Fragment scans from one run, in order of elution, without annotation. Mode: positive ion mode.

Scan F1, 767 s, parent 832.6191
#1 mz 86.0971, rel 4
#2 mz 113.0598, rel 7
#3 mz 236.1494, rel 14
#4 mz 281.7006, rel 4
#5 mz 334.0505, rel 5
#6 mz 617.2122, rel 4
#7 mz 643.4551, rel 5
#8 mz 651.9183, rel 4
#9 mz 745.5527, rel 100
#10 mz 758.5837, rel 10
#11 mz 800.6243, rel 4
#12 mz 832.6204, rel 49

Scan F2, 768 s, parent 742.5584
#1 mz 85.0285, rel 3
#2 mz 91.9024, rel 2
#3 mz 113.0594, rel 6
#4 mz 236.1485, rel 4
#5 mz 237.1532, rel 2
#6 mz 379.2832, rel 2
#7 mz 458.3848, rel 16
#8 mz 655.4916, rel 100
#9 mz 668.5228, rel 16
#10 mz 684.5624, rel 7
#11 mz 742.5635, rel 62

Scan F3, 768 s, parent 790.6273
#1 mz 91.9031, rel 5
#2 mz 144.1021, rel 13
#3 mz 162.1116, rel 5
#4 mz 211.1539, rel 3
#5 mz 236.1497, rel 60
#6 mz 446.3474, rel 4
#7 mz 456.3694, rel 8
#8 mz 472.3640, rel 8
#9 mz 474.3755, rel 16
#10 mz 494.3481, rel 6
#11 mz 526.3751, rel 4
#12 mz 534.2529, rel 3
#13 mz 703.5485, rel 28
#14 mz 732.5769, rel 100
#15 mz 758.9745, rel 3
#16 mz 769.8407, rel 3
#17 mz 790.6176, rel 20

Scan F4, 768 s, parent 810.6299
#1 mz 144.1018, rel 20
#2 mz 162.1129, rel 8
#3 mz 236.1495, rel 100
#4 mz 474.4181, rel 35
#5 mz 480.3685, rel 6
#6 mz 495.5347, rel 5
#7 mz 498.3786, rel 10
#8 mz 514.3743, rel 5
#9 mz 530.3876, rel 7
#10 mz 533.4185, rel 4
#11 mz 550.4152, rel 5
#12 mz 634.3026, rel 4
#13 mz 655.4908, rel 5
#14 mz 723.5182, rel 5
#15 mz 742.5578, rel 10
#16 mz 752.6035, rel 16
#17 mz 778.6223, rel 24
#18 mz 810.6276, rel 87

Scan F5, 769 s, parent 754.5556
#1 mz 85.0287, rel 4
#2 mz 113.0598, rel 8
#3 mz 144.1022, rel 2
#4 mz 236.1495, rel 13
#5 mz 389.2681, rel 2
#6 mz 391.2830, rel 4
#7 mz 411.2510, rel 5
#8 mz 474.3779, rel 3
#9 mz 498.3797, rel 3
#10 mz 667.4916, rel 100
#11 mz 680.5230, rel 17
#12 mz 736.6091, rel 15
#13 mz 754.5582, rel 55

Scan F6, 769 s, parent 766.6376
#1 mz 91.9022, rel 2
#2 mz 95.0856, rel 2
#3 mz 144.1023, rel 11
#4 mz 162.1127, rel 4
#5 mz 236.1496, rel 66
#6 mz 454.3524, rel 15
#7 mz 472.3642, rel 36
#8 mz 496.3603, rel 2
#9 mz 679.4929, rel 15
#10 mz 692.5232, rel 3
#11 mz 708.5778, rel 100
#12 mz 748.6105, rel 3
#13 mz 766.6270, rel 19

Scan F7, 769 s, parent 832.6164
#1 mz 91.9023, rel 4
#2 mz 91.9070, rel 4
#3 mz 100.9968, rel 4
#4 mz 101.0776, rel 4
#5 mz 144.1029, rel 4
#6 mz 219.2514, rel 3
#7 mz 236.1496, rel 8
#8 mz 297.1859, rel 4
#9 mz 745.5521, rel 100
#10 mz 758.5763, rel 14
#11 mz 832.6183, rel 37

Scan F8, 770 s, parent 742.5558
#1 mz 85.0283, rel 5
#2 mz 113.0594, rel 7
#3 mz 144.1022, rel 3
#4 mz 236.1487, rel 5
#5 mz 238.1536, rel 3
#6 mz 377.2662, rel 4
#7 mz 413.2659, rel 4
#8 mz 429.1999, rel 2
#9 mz 456.3674, rel 3
#10 mz 458.3353, rel 2
#11 mz 458.3846, rel 21
#12 mz 655.4914, rel 100
#13 mz 668.5244, rel 20
#14 mz 684.5740, rel 15
#15 mz 742.5615, rel 61

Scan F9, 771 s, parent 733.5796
#1 mz 144.1021, rel 13
#2 mz 162.1124, rel 3
#3 mz 236.1495, rel 65
#4 mz 237.1530, rel 19
#5 mz 446.3473, rel 2
#6 mz 447.3488, rel 3
#7 mz 455.3553, rel 2
#8 mz 456.3677, rel 4
#9 mz 457.3725, rel 6
#10 mz 472.3624, rel 2
#11 mz 473.3666, rel 4
#12 mz 474.3796, rel 8
#13 mz 475.3837, rel 13
#14 mz 477.3388, rel 3
#15 mz 494.3452, rel 3
#16 mz 495.3510, rel 5
#17 mz 646.5049, rel 8
#18 mz 733.5806, rel 100

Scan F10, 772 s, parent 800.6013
#1 mz 85.0286, rel 3
#2 mz 113.0599, rel 4
#3 mz 142.1230, rel 3
#4 mz 319.2247, rel 17
#5 mz 417.2986, rel 2
#6 mz 431.2775, rel 8
#7 mz 713.5334, rel 100
#8 mz 726.5657, rel 6
#9 mz 741.5261, rel 4
#10 mz 800.6017, rel 25

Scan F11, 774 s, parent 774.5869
#1 mz 85.0288, rel 4
#2 mz 91.9012, rel 2
#3 mz 91.9063, rel 3
#4 mz 113.0600, rel 5
#5 mz 142.1227, rel 4
#6 mz 319.2250, rel 13
#7 mz 391.2802, rel 4
#8 mz 431.2781, rel 7
#9 mz 619.4845, rel 5
#10 mz 653.5101, rel 3
#11 mz 687.5176, rel 100
#12 mz 700.5486, rel 7
#13 mz 706.5560, rel 4
#14 mz 715.5118, rel 3
#15 mz 774.5833, rel 28

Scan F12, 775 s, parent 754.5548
#1 mz 85.0286, rel 4
#2 mz 113.0600, rel 6
#3 mz 144.1022, rel 2
#4 mz 236.1496, rel 14
#5 mz 391.2823, rel 4
#6 mz 411.2503, rel 5
#7 mz 474.3756, rel 3
#8 mz 498.3792, rel 4
#9 mz 667.4915, rel 100
#10 mz 680.5222, rel 15
#11 mz 736.6081, rel 12
#12 mz 754.5580, rel 56

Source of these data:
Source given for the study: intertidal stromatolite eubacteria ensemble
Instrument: Q Exactive
Preparation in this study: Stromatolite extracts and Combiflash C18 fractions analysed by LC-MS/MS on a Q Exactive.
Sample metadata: setting: intertidal pool
Study: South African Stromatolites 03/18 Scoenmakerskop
